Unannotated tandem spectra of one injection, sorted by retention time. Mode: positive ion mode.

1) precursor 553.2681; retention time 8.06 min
strong (>30%): 202.0777 271.2266 553.2628
medium (5-30%): 327.2530 203.0839 83.0856 95.0855 191.0013 81.0699 85.0647

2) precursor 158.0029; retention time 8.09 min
strong (>30%): 125.0025
medium (5-30%): 148.0185 106.9919 97.0075 158.0028 102.0913 130.0079
weak (<5%): 120.0236 57.0699 152.9976

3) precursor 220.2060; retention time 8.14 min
strong (>30%): 202.0777 220.2059
medium (5-30%): 203.0837
weak (<5%): 215.2561 59.0398 169.9005 133.9532 72.0782

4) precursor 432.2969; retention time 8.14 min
strong (>30%): 202.0777 432.2972
medium (5-30%): 136.0618 203.0831
weak (<5%): 164.0933 341.7815 194.8880 378.6985

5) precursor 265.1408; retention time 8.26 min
strong (>30%): 265.1409 202.0777
medium (5-30%): 203.0835 247.2250
weak (<5%): 137.0962 247.1681 149.0959 247.1324 207.1360 123.0805

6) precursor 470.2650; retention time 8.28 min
strong (>30%): 202.0777
medium (5-30%): 409.2213 203.0822 454.2437 426.2478 318.1540
weak (<5%): 258.1318 123.0419 317.1488 286.1266

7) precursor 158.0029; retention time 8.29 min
strong (>30%): 125.0025
medium (5-30%): 148.0185 106.9919 158.0028 97.0076 130.0080 102.0913
weak (<5%): 120.0238 57.0698 78.9970

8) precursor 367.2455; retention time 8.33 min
strong (>30%): 367.2456
medium (5-30%): 251.0468 202.0777
weak (<5%): 59.0492 203.0837 123.0416 237.1100 358.1833 179.0678 309.1693

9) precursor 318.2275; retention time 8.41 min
strong (>30%): 202.0777
medium (5-30%): 203.0834
weak (<5%): 286.2173 101.0597 99.0445 61.8936 103.0621 62.9952 260.0525

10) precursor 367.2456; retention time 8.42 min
strong (>30%): 367.2455 202.0777
medium (5-30%): 123.0418 203.0833
weak (<5%): 237.1098 137.0574 251.0470 179.1069 179.0676 83.0855

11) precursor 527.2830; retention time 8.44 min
strong (>30%): 527.2827 202.0777
medium (5-30%): 203.0846
weak (<5%): 123.0413 408.0698 325.2368 306.1512 151.8435 501.3387 185.8928

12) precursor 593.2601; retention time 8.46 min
strong (>30%): 202.0777 367.2458
medium (5-30%): 203.0818 593.2546
weak (<5%): 575.2479 348.6643 514.0494 152.8516 384.7689 71.9824

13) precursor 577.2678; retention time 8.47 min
strong (>30%): 202.0777
medium (5-30%): 277.2169 203.0823 351.2536 577.2637 295.2269 99.0805
weak (<5%): 71.0856 93.0700 161.1327

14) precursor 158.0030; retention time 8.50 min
strong (>30%): 125.0024
medium (5-30%): 106.9919 148.0184 158.0027 97.0076 130.0080 102.0914
weak (<5%): 78.9971 57.0697 147.0231

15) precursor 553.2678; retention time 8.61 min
strong (>30%): 202.0777
medium (5-30%): 553.2646 203.0815 253.2165 95.0855 327.2533
weak (<5%): 81.0700 141.1270 271.2271 235.2051

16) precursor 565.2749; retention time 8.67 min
strong (>30%): 529.2983 565.2751
medium (5-30%): 202.0777
weak (<5%): 203.0834 367.2444

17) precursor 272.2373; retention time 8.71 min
strong (>30%): 202.0777 272.2375
medium (5-30%): 203.0855
weak (<5%): 254.2484 226.2523 95.0854 233.0640 103.8979 228.9443 88.9650

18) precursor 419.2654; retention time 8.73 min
strong (>30%): 202.0777
medium (5-30%): 137.0458 203.0825
weak (<5%): 383.2414 109.1008 399.2672 212.0345 99.0445 123.0810 126.8281

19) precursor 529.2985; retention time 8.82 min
strong (>30%): 529.2992 202.0777
medium (5-30%): 203.0832
weak (<5%): 367.2465 123.0421 430.9938 381.1896 227.8148 330.9601 183.9762

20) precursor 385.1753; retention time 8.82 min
strong (>30%): 385.1754 202.0777
medium (5-30%): 349.1987
weak (<5%): 203.0826 249.1846 123.0415 255.1205 109.1013 169.1227 137.0575

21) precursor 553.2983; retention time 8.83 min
strong (>30%): 202.0777 553.2981
medium (5-30%): 203.0845
weak (<5%): 123.0419 235.2056 100.0845 362.8052 319.1477 101.0601 245.0567

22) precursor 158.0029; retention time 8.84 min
strong (>30%): 125.0025 106.9919
medium (5-30%): 148.0185 158.0027 97.0075 130.0081 102.0913
weak (<5%): 57.0699 78.9970 120.0233

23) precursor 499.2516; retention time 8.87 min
strong (>30%): 202.0777
medium (5-30%): 203.0821 499.2542 123.0417 181.0831 137.0576
weak (<5%): 309.1676 357.7993 168.2133 333.1651

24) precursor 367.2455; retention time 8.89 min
strong (>30%): 367.2455
medium (5-30%): 202.0777
weak (<5%): 203.0829 137.0572 237.1095 123.0416 331.1878 123.0804 179.0675 121.0619

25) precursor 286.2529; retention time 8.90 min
strong (>30%): 202.0777 286.2531
medium (5-30%): 203.0848
weak (<5%): 144.9447 137.9826

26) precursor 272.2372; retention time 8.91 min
strong (>30%): 202.0777
medium (5-30%): 272.2376 203.0849
weak (<5%): 111.0443 254.2471 112.1412 106.1279 256.8660 269.7259 215.0824

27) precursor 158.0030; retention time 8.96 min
strong (>30%): 125.0025
medium (5-30%): 106.9919 148.0185 158.0029 102.0912 97.0075 130.0079
weak (<5%): 120.0235 57.0699 46.0287

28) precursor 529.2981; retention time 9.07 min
strong (>30%): 202.0777 529.3008
medium (5-30%): 203.0826 109.1013
weak (<5%): 352.9686 191.1662 99.9853 123.0418 246.8355 70.0035

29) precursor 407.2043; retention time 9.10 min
strong (>30%): 407.2047 202.0777
medium (5-30%): 203.0816
weak (<5%): 347.1819 349.1618 277.1415 123.0416 246.0981 107.0858 141.0146

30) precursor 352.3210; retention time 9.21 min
strong (>30%): 202.0777 352.3225
medium (5-30%): 334.3104 203.0856
weak (<5%): 139.1119 250.2533 264.2701 153.0430 186.1507 73.9110

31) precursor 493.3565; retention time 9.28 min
strong (>30%): 202.0777
medium (5-30%): 203.0825 493.3531
weak (<5%): 123.0804 152.1953 326.2534 63.0400 149.0958 109.1013 359.2209

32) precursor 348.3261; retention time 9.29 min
strong (>30%): 348.3261 202.0777
medium (5-30%): 70.0651 203.0838
weak (<5%): 274.9767 330.1709 201.8315 275.9900 59.0057 299.8840

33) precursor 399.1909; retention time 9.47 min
strong (>30%): 399.1912 202.0777
medium (5-30%): 363.2162 203.0820 123.0415
weak (<5%): 109.1014 285.6962 97.0645 255.7848 345.2026

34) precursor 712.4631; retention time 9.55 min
strong (>30%): 202.0777
medium (5-30%): 550.4094 203.0818 220.1330
weak (<5%): 312.1815 428.1886 313.2734

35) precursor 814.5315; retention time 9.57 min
strong (>30%): 202.0777 814.5292
medium (5-30%): 652.4766 203.0815 634.4666 304.1915
weak (<5%): 313.2726 796.5261 574.7804 152.8459

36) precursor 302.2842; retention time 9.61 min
strong (>30%): 302.2845 202.0777
medium (5-30%): 203.0825
weak (<5%): 106.0862 99.0438 88.0755 89.0185

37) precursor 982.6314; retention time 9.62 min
strong (>30%): 202.0777
medium (5-30%): 203.0821 982.6235 313.2741 467.3729 964.6108
weak (<5%): 268.7010 356.3742 268.3061 688.3597

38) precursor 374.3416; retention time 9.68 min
strong (>30%): 374.3419 202.0777 94.0650
medium (5-30%): 203.0818
weak (<5%): 109.1011 277.8411 342.8320 368.1799 74.0871 298.6847

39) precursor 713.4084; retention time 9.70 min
strong (>30%): 713.4083 202.0777
medium (5-30%): 511.2869 203.0814 443.1874
weak (<5%): 125.0962 380.3513 625.0003 123.0416 368.1848

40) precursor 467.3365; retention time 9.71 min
strong (>30%): 202.0777
medium (5-30%): 203.0846 467.3354 123.0417 95.0855
weak (<5%): 69.0699 83.0857 135.1175 109.1015 193.0825

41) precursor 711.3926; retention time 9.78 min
strong (>30%): 711.3922 202.0777
medium (5-30%): 485.3950 549.4336 509.2706 203.0810 443.1881 313.2737 79.0437
weak (<5%): 218.1533

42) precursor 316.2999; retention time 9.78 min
strong (>30%): 316.3002 202.0777
medium (5-30%): 203.0829 221.1904
weak (<5%): 113.0962 281.2114 299.1497 298.0443

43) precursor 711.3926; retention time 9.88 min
strong (>30%): 711.3908 202.0777
medium (5-30%): 549.2567 203.0813 509.2707 443.1890 79.0437
weak (<5%): 387.2041 313.2725 447.2229

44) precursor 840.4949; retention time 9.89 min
strong (>30%): 202.0777
medium (5-30%): 203.0820 481.3516 245.1385 227.1287
weak (<5%): 732.1725 154.9165 507.8437 738.8401 253.8530

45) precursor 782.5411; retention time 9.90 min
strong (>30%): 782.5413 620.4885 202.0777
medium (5-30%): 290.2112 313.2743 203.0842 308.2218 382.2584 86.9493
weak (<5%): 364.2482

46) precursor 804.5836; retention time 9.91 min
strong (>30%): 202.0777
medium (5-30%): 804.5903 203.0818 313.2741
weak (<5%): 642.5250 100.1121 140.1439 152.1738 562.8239 555.3425

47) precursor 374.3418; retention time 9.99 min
strong (>30%): 202.0777 374.3410
medium (5-30%): 203.0826 203.1279 94.0653
weak (<5%): 169.0857 153.0610 272.2778 351.1840 299.9238

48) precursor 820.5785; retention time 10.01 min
strong (>30%): 202.0777
medium (5-30%): 313.2741 203.0849 820.5696 660.3613 802.5626 605.4734 767.5274 658.3780 467.3719

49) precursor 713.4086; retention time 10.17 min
strong (>30%): 202.0777 713.4099
medium (5-30%): 203.0817 137.0461
weak (<5%): 123.0416 443.1869 651.4047 159.8440 495.2952 491.1484

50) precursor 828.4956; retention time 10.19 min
strong (>30%): 202.0777
medium (5-30%): 203.0819
weak (<5%): 313.2722 559.6251 603.4783 327.2007 152.0887 720.3823 314.2775 284.9587

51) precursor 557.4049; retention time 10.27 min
strong (>30%): 202.0777
medium (5-30%): 313.2733 203.0837 301.1660 539.3977 245.1379
weak (<5%): 81.0700 121.1010 123.0418 181.0837

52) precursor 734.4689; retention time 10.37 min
strong (>30%): 202.0777 537.3783 311.2578
medium (5-30%): 283.1537 203.0831 301.1650 181.1226 227.1279 734.4700 163.1119

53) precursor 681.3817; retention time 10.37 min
strong (>30%): 681.3817
medium (5-30%): 202.0777 495.2929
weak (<5%): 314.2774 209.0785 203.0812 313.2735 427.1575 484.3336 311.2581

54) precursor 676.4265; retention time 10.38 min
strong (>30%): 202.0777
medium (5-30%): 203.0824 479.3375 311.2585 243.1231
weak (<5%): 313.2737 676.4359 531.7184 289.2930 417.6753

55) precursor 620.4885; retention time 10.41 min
strong (>30%): 620.4885 202.0777
medium (5-30%): 290.2116 203.0814 382.2580 313.2735
weak (<5%): 308.2214 68.9433 81.0700 373.2757

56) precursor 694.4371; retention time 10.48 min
strong (>30%): 202.0777
medium (5-30%): 313.2740 203.0823 497.3489 241.1078 259.1170
weak (<5%): 139.0754 500.4588 378.8143 177.0040

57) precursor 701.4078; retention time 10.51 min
strong (>30%): 701.4080 202.0777
medium (5-30%): 203.0819 497.3070
weak (<5%): 655.4044 77.9344 313.2743 639.4052 525.7985 613.1438

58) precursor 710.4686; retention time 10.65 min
strong (>30%): 202.0777
medium (5-30%): 313.2738 203.0819 495.3688 275.1488 257.1391 513.3801
weak (<5%): 95.0855 109.1013 356.1558

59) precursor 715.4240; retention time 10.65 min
strong (>30%): 715.4238 202.0777
medium (5-30%): 497.3084 203.0823 669.4191
weak (<5%): 313.2746 697.4156 255.2964 653.4210 400.8385

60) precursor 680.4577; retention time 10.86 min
strong (>30%): 202.0777 484.3718
medium (5-30%): 314.2774 313.2736 227.1279 245.1384 246.1415 203.0836 228.1314 483.3683

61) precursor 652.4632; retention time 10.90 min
strong (>30%): 202.0777
medium (5-30%): 203.0811 456.3762
weak (<5%): 581.2435 313.2728 248.9293 126.0992 554.0560 402.0735 302.9528

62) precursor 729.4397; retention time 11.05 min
strong (>30%): 202.0777 729.4407
medium (5-30%): 203.0824
weak (<5%): 497.3111 523.2826 685.2219 278.9531 511.7051 87.1077 133.1432

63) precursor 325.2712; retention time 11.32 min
strong (>30%): 325.2715 202.0777
medium (5-30%): 203.0821
weak (<5%): 95.0855 121.1008 109.1014 81.0699 113.0597 193.0837 83.0855

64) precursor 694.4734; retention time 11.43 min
strong (>30%): 202.0777
medium (5-30%): 313.2740 203.0813 259.1540 497.3846 125.0960
weak (<5%): 97.1012 203.1279 83.0857 227.1284

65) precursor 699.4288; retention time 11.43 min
strong (>30%): 699.4286 202.0777
medium (5-30%): 203.0828 497.3100
weak (<5%): 443.1871 629.3326 590.2423 123.0804 542.3389 142.0204

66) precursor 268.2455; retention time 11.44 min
strong (>30%): 202.0777 268.2455 245.2295
medium (5-30%): 91.0573 93.0365 203.0812 77.0418 116.0527 105.0732 114.0732

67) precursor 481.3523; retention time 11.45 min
strong (>30%): 202.0777
medium (5-30%): 481.3520 203.0827 83.0856 123.0419
weak (<5%): 109.1012 81.0699 123.0804 69.0698 97.1011

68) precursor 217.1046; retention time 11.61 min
strong (>30%): 217.1046 202.0777
medium (5-30%): 203.0817
weak (<5%): 107.9041 167.1043 178.0638

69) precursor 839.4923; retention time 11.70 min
strong (>30%): 839.4874 202.0777 583.2525
medium (5-30%): 203.0814 313.2728 314.2759 578.5199 270.9854 329.0269
weak (<5%): 339.2881

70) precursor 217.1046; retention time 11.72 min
strong (>30%): 217.1046 202.0777
medium (5-30%): 203.0817
weak (<5%): 175.1119 103.0370 159.1169 122.0958 85.9702 83.0567

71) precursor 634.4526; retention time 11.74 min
strong (>30%): 202.0777
medium (5-30%): 203.0809 313.2738 437.3633 199.1329
weak (<5%): 448.6844 267.8090 388.9573 71.0446 220.7423

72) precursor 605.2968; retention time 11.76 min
strong (>30%): 202.0777 379.2821 605.2967
medium (5-30%): 203.0827
weak (<5%): 341.0512 230.9935 587.2905 347.1177 533.4903 72.9375

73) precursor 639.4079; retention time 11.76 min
strong (>30%): 202.0777
medium (5-30%): 203.0806 639.4099
weak (<5%): 631.3922 213.0535 206.9805 179.1469

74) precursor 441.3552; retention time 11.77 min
strong (>30%): 202.0777 441.3550
medium (5-30%): 203.0818
weak (<5%): 311.0581 153.1969

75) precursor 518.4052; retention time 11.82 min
strong (>30%): 202.0777
medium (5-30%): 203.0831
weak (<5%): 484.3698 109.1010 314.2768 95.0854 65.0288 256.9455 337.9115 99.0447

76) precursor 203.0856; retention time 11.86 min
strong (>30%): 47.9812 157.9755 159.0703 96.9066 199.9762

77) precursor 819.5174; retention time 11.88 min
strong (>30%): 202.0777
medium (5-30%): 203.0813 592.4971 594.5079
weak (<5%): 593.4969 577.7737 577.8362 393.0347 169.0513 651.9944

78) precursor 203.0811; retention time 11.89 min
strong (>30%): 203.0808
medium (5-30%): 47.9682 161.0961 133.1012 185.1323

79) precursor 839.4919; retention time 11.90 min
strong (>30%): 839.4912
medium (5-30%): 583.2525 202.0777
weak (<5%): 203.0823 329.0274 270.9856 313.2743 301.2111 578.5221 314.2765

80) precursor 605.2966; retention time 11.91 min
strong (>30%): 202.0777 379.2822 605.2953
medium (5-30%): 203.0827
weak (<5%): 528.0522 78.9178 181.9777 539.8362 218.9523 125.1490

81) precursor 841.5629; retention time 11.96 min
strong (>30%): 202.0777 841.5681
medium (5-30%): 313.2740 203.0814 585.2545 367.2453 314.2771 626.4624 388.2337 497.3074

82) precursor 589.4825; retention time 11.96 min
strong (>30%): 202.0777
medium (5-30%): 203.0816 589.4853 313.2733 259.2057 109.1015
weak (<5%): 95.0857 241.1956 161.1325 147.1172

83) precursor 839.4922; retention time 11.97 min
strong (>30%): 202.0777 313.2738 584.2556
medium (5-30%): 625.4611 583.2513 387.2301 589.4818 203.0825 329.0284 259.2047

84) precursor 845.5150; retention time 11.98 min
strong (>30%): 809.5383 845.5148 202.0777
medium (5-30%): 497.3091 683.4349 695.4326 203.0815 791.5266 89.9491
weak (<5%): 553.2973

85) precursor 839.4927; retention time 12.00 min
strong (>30%): 839.4906
medium (5-30%): 202.0777 583.2519
weak (<5%): 203.0813 329.0277 270.9857 301.2116 313.2748 578.5250 435.9580

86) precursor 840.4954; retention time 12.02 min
strong (>30%): 840.4945 202.0777 313.2737 584.2560
medium (5-30%): 387.2300 625.4587 583.2506 203.0815 589.4842 259.2054

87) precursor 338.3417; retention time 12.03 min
strong (>30%): 202.0777
medium (5-30%): 338.3421 203.0816
weak (<5%): 321.3156 97.1012 95.0855 71.0856 89.9721 319.8720

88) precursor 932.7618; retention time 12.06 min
strong (>30%): 270.3154 202.0777
medium (5-30%): 203.0833
weak (<5%): 674.3845 492.1764 253.1914 180.8854 193.7999 754.6761 298.2726

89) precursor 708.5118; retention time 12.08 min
strong (>30%): 202.0777
medium (5-30%): 495.2665 663.4526 607.3924 551.3295 203.0808
weak (<5%): 439.2043 271.8139 259.2084 129.0057

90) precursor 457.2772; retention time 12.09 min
strong (>30%): 202.0777 457.2774
medium (5-30%): 203.0807
weak (<5%): 391.7769 95.0852 420.1026

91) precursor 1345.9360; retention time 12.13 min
strong (>30%): 202.0777
medium (5-30%): 664.4573 203.0821 665.4605 496.2683 497.2722 553.3347 552.3309
weak (<5%): 1051.4489 332.1540

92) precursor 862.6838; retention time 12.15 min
strong (>30%): 202.0777 200.2375
medium (5-30%): 203.0820
weak (<5%): 224.7941 293.0378 437.1331 346.1436 830.4352 457.6607

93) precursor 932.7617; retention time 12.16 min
strong (>30%): 202.0777 270.3153
medium (5-30%): 203.0827
weak (<5%): 303.7607 730.1224 545.5380 159.0074 191.8428

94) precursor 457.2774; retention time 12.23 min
strong (>30%): 457.2773 202.0777
medium (5-30%): 203.0809
weak (<5%): 67.9961 182.2212 116.0655 259.8329 224.8724 122.0370 400.2280

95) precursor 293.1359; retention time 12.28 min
strong (>30%): 202.0777 293.1361
medium (5-30%): 203.0805 123.0807 235.0942 235.1309
weak (<5%): 123.0417 207.8426 144.0500 179.0680

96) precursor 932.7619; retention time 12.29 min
strong (>30%): 202.0777 270.3154
medium (5-30%): 203.0820 152.8618
weak (<5%): 438.7102 274.9980 680.8423 484.5904

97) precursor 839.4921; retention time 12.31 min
strong (>30%): 839.4913 202.0777 583.2521
medium (5-30%): 203.0808 329.0276
weak (<5%): 270.9865 301.2112 463.0860 597.6035 579.8629

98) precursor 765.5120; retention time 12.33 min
strong (>30%): 765.5121 202.0777
medium (5-30%): 497.3087 203.0812
weak (<5%): 85.0572 509.2715 291.1937 603.4583 153.1666 571.8740

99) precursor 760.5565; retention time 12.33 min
strong (>30%): 202.0777 563.4670
medium (5-30%): 313.2741 203.0817 251.2006 325.2376 125.0961
weak (<5%): 95.0855 712.7657 281.2489

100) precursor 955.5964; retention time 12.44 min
strong (>30%): 955.5958 202.0777
medium (5-30%): 659.3612 203.0812
weak (<5%): 793.5457 699.3597 497.3093 537.3039 405.1378 729.6022

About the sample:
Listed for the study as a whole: Synechococcus, environmental samples
Instrument: Orbitrap Exploris 480
Sample: method: Pos mode, MS2, Orbitrap Exploris 480, C18; material: algal extract only
Title: DOM Interlab Ring Trial LCMS - Lab 26
